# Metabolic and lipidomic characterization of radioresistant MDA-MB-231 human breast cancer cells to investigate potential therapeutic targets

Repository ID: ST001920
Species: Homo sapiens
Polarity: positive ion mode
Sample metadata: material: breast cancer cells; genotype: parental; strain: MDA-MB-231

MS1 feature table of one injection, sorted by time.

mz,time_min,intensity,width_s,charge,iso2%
776.3,1.11,2.2e4,6,-,-
794.4,1.11,2.0e4,3,-,-
745.4,1.11,1.6e4,3,-,-
616.1,1.11,1.6e4,5,-,-
580.0,1.11,2.1e4,8,-,-
1034.4,1.11,2.1e4,1,-,-
598.4,1.11,1.9e4,9,-,-
718.8,1.11,1.9e4,3,-,-
591.7,1.11,1.7e4,8,-,-
778.1,1.11,1.7e4,2,-,-
799.9,1.11,3.1e4,3,-,-
592.9,1.11,3.0e4,7,-,-
810.6,1.11,2.8e4,8,-,-
814.5,1.11,2.3e4,2,-,-
631.0,1.11,1.9e4,2,-,-
758.9,1.11,3.2e4,1,-,-
563.6,1.11,2.6e4,3,-,-
703.5,1.11,2.5e4,12,-,-
606.5,1.11,2.2e4,5,-,-
639.1,1.11,1.7e4,4,-,-
1062.6,1.11,1.7e4,2,-,-
1014.0,1.12,2.7e4,9,-,-
706.3,1.12,1.9e4,1,-,-
596.9,1.12,1.7e4,9,-,-
591.5,1.12,1.7e4,8,-,-
615.4,1.12,1.6e4,1,-,-
768.4,1.12,2.3e4,5,-,-
706.6,1.12,2.2e4,3,-,-
617.1,1.12,2.1e4,8,-,-
719.5,1.12,1.9e4,3,-,-
1041.4,1.12,1.6e4,2,-,-
762.5,1.12,3.2e4,4,-,-
746.9,1.12,2.4e4,1,-,-
809.6,1.12,2.1e4,7,-,-
565.0,1.12,1.6e4,8,-,-
623.3,1.12,1.6e4,5,-,-
1014.3,1.12,2.7e4,4,-,-
774.5,1.12,2.5e4,1,-,-
576.3,1.12,2.3e4,4,-,-
504.7,1.12,2.0e4,2,-,-
773.2,1.12,2.0e4,5,-,-
641.9,1.12,1.8e4,10,-,-
746.6,1.12,3.1e4,2,-,-
833.7,1.12,2.4e4,19,-,-
684.1,1.12,2.4e4,6,-,-
590.9,1.12,2.1e4,9,-,-
945.1,1.12,2.0e4,3,-,-
577.6,1.12,1.9e4,1,-,-
1042.4,1.12,1.8e4,10,-,-
734.6,1.13,3.4e4,4,-,-
1153.8,1.13,3.3e4,1,-,-
576.7,1.13,2.8e4,17,-,-
585.2,1.13,2.4e4,9,-,-
824.8,1.13,2.3e4,4,-,-
704.2,1.13,2.2e4,3,-,-
1169.3,1.13,1.8e4,4,-,-
773.3,1.13,1.7e4,10,-,-
768.2,1.13,1.6e4,1,-,-
608.8,1.13,3.5e4,10,-,-
719.7,1.13,2.6e4,6,-,-
626.8,1.13,2.3e4,5,-,-
614.4,1.13,2.0e4,3,-,-
537.2,1.13,1.8e4,9,-,-
639.6,1.13,1.6e4,2,-,-
613.1,1.13,2.4e4,8,-,-
798.3,1.13,2.4e4,7,-,-
780.4,1.13,2.0e4,11,-,-
504.6,1.13,1.9e4,3,-,-
823.4,1.13,1.7e4,2,-,-
1027.2,1.13,1.6e4,2,-,-
685.1,1.13,1.9e4,8,-,-
480.6,1.13,1.8e4,11,-,-
582.8,1.13,1.8e4,1,-,-
831.9,1.13,1.7e4,3,-,-
600.5,1.13,1.7e4,3,-,-
579.2,1.13,2.7e4,2,-,-
808.6,1.13,2.6e4,9,-,-
833.4,1.13,2.1e4,5,-,-
810.7,1.13,2.1e4,2,-,-
1071.0,1.13,1.7e4,6,-,-
744.4,1.14,2.1e4,8,-,-
776.7,1.14,2.1e4,11,-,-
1168.3,1.14,1.8e4,12,-,-
800.0,1.14,2.9e4,1,-,-
718.6,1.14,2.7e4,8,-,-
1066.0,1.14,2.4e4,1,-,-
774.4,1.14,2.3e4,7,-,-
747.5,1.14,2.2e4,4,-,-
766.7,1.14,1.7e4,2,-,-
766.5,1.14,1.6e4,3,-,-
816.5,1.14,2.8e4,7,-,-
593.2,1.14,2.7e4,2,-,-
747.2,1.14,1.9e4,3,-,-
748.4,1.14,1.9e4,7,-,-
1056.4,1.14,1.7e4,1,-,-
640.3,1.14,2.2e4,1,-,-
616.1,1.14,1.9e4,5,-,-
631.1,1.14,1.7e4,1,-,-
959.9,1.14,1.6e4,3,-,-
895.8,1.14,2.8e4,5,-,-
746.2,1.14,2.4e4,2,-,-
826.2,1.14,1.7e4,10,-,-
562.5,1.14,1.6e4,2,-,-
783.5,1.15,2.2e4,12,-,-
822.8,1.15,2.1e4,9,-,-
1168.9,1.15,1.8e4,1,-,-
733.9,1.15,2.5e4,3,-,-
592.2,1.15,2.3e4,8,-,-
813.1,1.15,1.8e4,2,-,-
959.0,1.15,1.7e4,1,-,-
835.5,1.15,1.7e4,8,-,-
794.8,1.15,1.6e4,2,-,-
598.5,1.15,2.2e4,3,-,-
810.8,1.15,2.0e4,2,-,-
613.4,1.15,1.9e4,2,-,-
580.9,1.15,1.8e4,3,-,-
730.5,1.15,1.8e4,6,-,-
707.6,1.15,1.7e4,5,-,-
670.9,1.15,1.6e4,2,-,-
579.6,1.15,2.4e4,9,-,-
896.7,1.15,2.4e4,1,-,-
627.2,1.15,2.1e4,6,-,-
632.8,1.15,1.9e4,7,-,-
609.1,1.16,3.5e4,3,-,-
818.2,1.16,3.3e4,6,-,-
577.8,1.16,2.9e4,9,-,-
746.5,1.16,3.4e4,6,-,-
642.5,1.16,1.9e4,1,-,-
1041.8,1.16,1.9e4,2,1,-
598.9,1.16,1.9e4,8,-,-
630.0,1.16,1.8e4,1,-,-
800.0,1.16,2.8e4,1,-,-
790.1,1.16,2.4e4,4,1,-
748.6,1.16,2.2e4,4,-,-
704.5,1.16,2.0e4,7,1,-
790.9,1.16,2.0e4,2,-,-
600.6,1.16,1.8e4,14,-,-
822.5,1.16,1.7e4,3,-,-
633.2,1.16,1.7e4,6,-,-
835.8,1.16,1.6e4,1,-,-
615.0,1.16,2.8e4,6,-,-
775.1,1.16,2.7e4,11,-,-
595.8,1.16,2.6e4,6,-,-
985.3,1.16,2.6e4,9,1,-
584.8,1.16,2.1e4,5,-,-
704.8,1.16,2.0e4,3,-,-
624.2,1.16,1.9e4,19,-,-
809.5,1.16,1.8e4,2,-,-
777.2,1.16,1.7e4,4,-,-
794.5,1.16,1.7e4,11,-,-
680.2,1.16,1.7e4,2,-,-
808.3,1.16,1.6e4,1,-,-
758.2,1.16,3.1e4,2,-,-
576.4,1.16,2.9e4,1,-,-
721.3,1.16,2.6e4,8,-,-
774.9,1.16,2.5e4,3,-,-
1092.7,1.16,2.5e4,2,-,-
1056.9,1.16,2.0e4,1,-,-
763.4,1.16,2.0e4,4,-,-
599.1,1.16,1.9e4,3,-,-
772.6,1.16,1.9e4,9,-,-
811.6,1.16,1.8e4,3,-,-
1038.6,1.16,1.6e4,7,-,-
800.0,1.17,2.7e4,2,-,-
590.9,1.17,2.1e4,3,-,-
792.6,1.17,2.1e4,9,-,-
537.1,1.17,2.0e4,6,-,-
575.8,1.17,1.8e4,2,-,-
600.9,1.17,1.7e4,10,-,-
622.9,1.17,1.7e4,5,-,-
824.0,1.17,1.7e4,6,-,-
832.9,1.17,2.5e4,9,-,-
1034.7,1.17,2.1e4,6,-,-
825.1,1.17,1.9e4,4,1,-
1015.4,1.17,1.8e4,9,-,-
795.9,1.17,1.7e4,8,-,-
843.1,1.17,1.6e4,4,-,-
825.0,1.17,1.8e4,5,-,-
774.1,1.17,1.6e4,3,-,-
773.6,1.17,1.6e4,2,-,-
677.1,1.17,1.6e4,6,-,-
754.3,1.17,1.6e4,2,-,-
758.1,1.17,2.8e4,2,-,-
619.2,1.17,1.6e4,1,-,-
1014.6,1.17,2.8e4,2,-,-
810.5,1.17,2.5e4,7,1,-
744.6,1.17,2.5e4,6,-,-
684.1,1.17,2.2e4,12,-,-
1033.4,1.17,1.8e4,2,-,-
825.4,1.17,1.6e4,1,-,-
789.6,1.18,2.7e4,1,-,-
841.6,1.18,1.9e4,2,-,-
719.6,1.18,1.9e4,6,-,-
840.9,1.18,1.7e4,7,-,-
1168.4,1.18,1.7e4,3,-,-
1039.1,1.18,1.6e4,2,-,-
782.7,1.18,3.3e4,3,1,-
532.3,1.18,2.3e4,9,-,-
733.2,1.18,2.1e4,1,-,-
630.7,1.18,2.0e4,3,-,-
777.1,1.18,1.8e4,5,1,-
795.4,1.18,1.7e4,6,-,-
797.8,1.18,1.9e4,9,-,-
594.3,1.18,3.2e4,10,-,-
1013.8,1.18,3.1e4,2,-,-
628.8,1.18,1.7e4,8,-,-
611.3,1.18,3.3e4,2,-,-
564.1,1.18,2.5e4,5,-,-
625.0,1.18,2.2e4,5,-,-
774.7,1.18,2.2e4,4,-,-
750.4,1.18,1.7e4,5,-,-
1071.9,1.18,1.7e4,3,-,-
815.2,1.19,2.6e4,18,-,-
822.7,1.19,2.6e4,5,-,-
790.8,1.19,2.2e4,3,-,-
831.7,1.19,2.1e4,8,-,-
806.4,1.19,2.0e4,12,-,-
622.8,1.19,2.0e4,8,-,-
1054.6,1.19,1.8e4,3,-,-
759.7,1.19,2.9e4,7,-,-
626.9,1.19,2.6e4,9,-,-
585.1,1.19,2.6e4,6,1,-
807.0,1.19,1.7e4,3,-,-
796.5,1.19,2.8e4,3,-,-
593.0,1.19,2.8e4,6,-,-
640.8,1.19,2.6e4,6,-,-
1168.5,1.19,2.0e4,2,-,-
1043.7,1.19,1.9e4,2,-,-
1027.1,1.19,1.6e4,1,-,-
611.9,1.19,2.6e4,9,-,-
607.0,1.19,2.1e4,6,-,-
834.1,1.19,2.0e4,15,-,-
812.1,1.19,1.7e4,4,-,-
600.1,1.19,1.7e4,2,-,-
642.1,1.19,2.2e4,9,-,-
798.6,1.19,2.1e4,11,-,-
748.8,1.19,2.1e4,2,-,-
607.3,1.19,2.0e4,16,-,-
623.6,1.19,1.9e4,7,-,-
810.9,1.19,1.8e4,2,-,-
791.2,1.19,1.7e4,7,-,-
632.8,1.19,1.6e4,6,-,-
626.6,1.20,2.8e4,2,-,-
747.7,1.20,2.7e4,2,-,-
706.6,1.20,2.6e4,7,-,-
895.6,1.20,2.6e4,8,-,-
504.6,1.20,2.4e4,2,-,-
772.7,1.20,2.1e4,8,-,-
814.2,1.20,1.8e4,3,-,-
703.5,1.20,1.8e4,1,-,-
617.2,1.20,1.8e4,4,-,-
705.0,1.20,1.7e4,1,-,-
822.3,1.20,1.7e4,2,-,-
704.5,1.20,2.7e4,6,-,-
797.4,1.20,2.0e4,3,-,-
812.4,1.20,1.7e4,4,-,-
734.5,1.20,3.3e4,6,-,-
508.7,1.20,2.5e4,6,-,-
1043.7,1.20,1.8e4,6,-,-
1072.7,1.20,1.7e4,2,-,-
851.0,1.20,1.7e4,2,-,-
815.3,1.20,2.6e4,7,-,-
625.0,1.20,2.4e4,9,-,-
768.5,1.20,2.2e4,6,-,-
810.0,1.20,2.1e4,7,-,-
752.4,1.20,2.0e4,2,-,-
642.6,1.20,1.7e4,2,-,-
817.3,1.20,3.4e4,13,-,-
821.1,1.20,2.6e4,15,-,-
782.6,1.20,2.6e4,1,-,-
1041.6,1.20,2.5e4,1,-,-
593.6,1.20,2.1e4,3,-,-
575.7,1.20,1.9e4,3,-,-
815.9,1.20,1.9e4,4,-,-
596.9,1.20,1.7e4,2,-,-
1014.9,1.20,1.7e4,1,1,-
818.4,1.21,3.2e4,1,-,-
735.5,1.21,2.7e4,4,-,-
790.3,1.21,2.5e4,8,-,-
639.2,1.21,2.1e4,1,-,-
792.4,1.21,2.1e4,8,-,-
614.8,1.21,2.1e4,2,-,-
772.9,1.21,2.1e4,1,-,-
793.6,1.21,1.9e4,1,-,-
671.3,1.21,1.7e4,2,-,-
1101.5,1.21,1.7e4,1,-,-
795.6,1.21,2.5e4,5,-,-
641.2,1.21,2.1e4,5,-,-
617.1,1.21,2.1e4,8,1,-
1009.0,1.21,2.4e4,4,-,-
600.8,1.21,2.0e4,7,-,-
747.0,1.21,1.7e4,2,-,-
774.6,1.21,2.5e4,3,-,-
624.9,1.21,2.4e4,3,-,-
985.4,1.21,2.4e4,9,-,-
747.5,1.21,2.2e4,4,-,-
775.7,1.21,2.1e4,5,-,-
629.2,1.21,1.8e4,9,-,-
772.6,1.21,1.7e4,1,1,-
598.8,1.21,2.0e4,4,-,-
590.8,1.21,1.9e4,4,-,-
798.4,1.21,1.8e4,5,-,-
831.3,1.21,1.7e4,7,-,-
1015.1,1.21,1.6e4,5,-,-
817.9,1.22,3.0e4,8,-,-
782.6,1.22,2.9e4,1,-,-
685.2,1.22,2.1e4,6,-,-
794.4,1.22,1.9e4,5,-,-
628.6,1.22,1.8e4,5,-,-
564.5,1.22,2.0e4,2,-,-
580.0,1.22,2.0e4,1,-,-
836.5,1.22,1.9e4,7,-,-
617.3,1.22,1.7e4,2,-,-
718.5,1.22,2.7e4,5,-,-
633.0,1.22,1.7e4,1,-,-
835.7,1.22,1.6e4,3,-,-
747.8,1.22,1.9e4,1,-,-
790.1,1.22,3.1e4,5,-,-
733.2,1.22,2.1e4,2,-,-
811.5,1.22,2.0e4,9,-,-
825.1,1.22,1.9e4,2,-,-
824.9,1.22,1.8e4,3,-,-
822.1,1.22,1.7e4,7,-,-
784.6,1.23,3.2e4,5,-,-
594.0,1.23,3.0e4,6,-,-
687.2,1.23,2.6e4,6,-,-
613.0,1.23,2.3e4,7,-,-
823.5,1.23,2.0e4,2,-,-
730.6,1.23,1.6e4,2,-,-
762.4,1.23,3.5e4,9,-,-
592.2,1.23,2.5e4,11,-,-
1055.7,1.23,1.8e4,5,-,-
986.4,1.23,1.8e4,3,-,-
811.0,1.23,1.8e4,2,-,-
796.9,1.23,1.7e4,1,-,-
616.3,1.23,1.6e4,4,-,-
579.1,1.23,2.7e4,2,-,-
631.1,1.23,2.0e4,3,-,-
630.8,1.23,1.9e4,5,-,-
776.6,1.23,1.8e4,5,-,-
537.2,1.23,1.7e4,3,-,-
577.2,1.24,2.5e4,6,-,-
985.4,1.24,2.3e4,5,-,-
806.4,1.24,2.0e4,6,-,-
813.4,1.24,1.7e4,9,-,-
835.1,1.24,2.2e4,1,-,-
607.7,1.24,2.2e4,13,-,-
615.6,1.24,1.8e4,4,-,-
1090.1,1.24,3.5e4,0,-,-
1055.5,1.24,2.5e4,2,-,-
686.0,1.24,2.2e4,8,-,-
1038.0,1.24,1.8e4,1,-,-
1020.1,1.24,1.7e4,1,-,-
584.7,1.24,1.6e4,2,-,-
562.5,1.24,1.6e4,4,-,-
676.7,1.24,2.1e4,16,-,-
821.4,1.24,2.1e4,6,-,-
780.7,1.24,2.0e4,2,-,-
532.1,1.24,1.9e4,3,-,-
1061.3,1.24,1.7e4,3,-,-
807.5,1.24,1.7e4,1,-,-
1036.2,1.24,3.1e4,1,-,-
818.0,1.24,2.9e4,6,-,-
768.5,1.24,2.5e4,3,-,-
703.5,1.24,2.4e4,6,-,-
832.4,1.24,2.3e4,7,-,-
1168.3,1.24,2.0e4,5,-,-
628.0,1.24,1.8e4,10,-,-
684.3,1.24,1.7e4,2,-,-
624.0,1.24,1.7e4,12,-,-
986.4,1.24,1.6e4,5,1,-
734.5,1.25,3.1e4,3,-,-
718.5,1.25,2.7e4,2,-,-
808.5,1.25,2.6e4,3,-,-
828.7,1.25,2.0e4,2,-,-
612.6,1.25,1.9e4,3,-,-
834.8,1.25,1.7e4,7,-,-
896.9,1.25,1.7e4,5,-,-
638.9,1.25,1.7e4,1,-,-
576.5,1.25,2.5e4,3,-,-
721.3,1.25,2.3e4,3,-,-
522.6,1.25,2.0e4,16,-,-
598.8,1.25,2.0e4,16,-,-
776.4,1.25,1.9e4,14,-,-
625.3,1.25,2.1e4,1,-,-
809.4,1.25,2.1e4,4,-,-
832.0,1.25,2.0e4,17,-,-
773.2,1.25,1.9e4,16,-,-
750.3,1.25,1.7e4,3,-,-
782.5,1.25,3.2e4,4,-,-
774.7,1.25,2.3e4,6,-,-
585.2,1.25,2.2e4,3,-,-
1008.9,1.26,2.4e4,5,-,-
595.9,1.26,2.4e4,6,-,-
796.4,1.26,2.2e4,3,-,-
1040.2,1.26,1.8e4,3,-,-
735.0,1.26,1.7e4,1,-,-
759.3,1.26,3.3e4,5,-,-
762.6,1.26,2.9e4,3,-,-
532.2,1.26,2.2e4,3,-,-
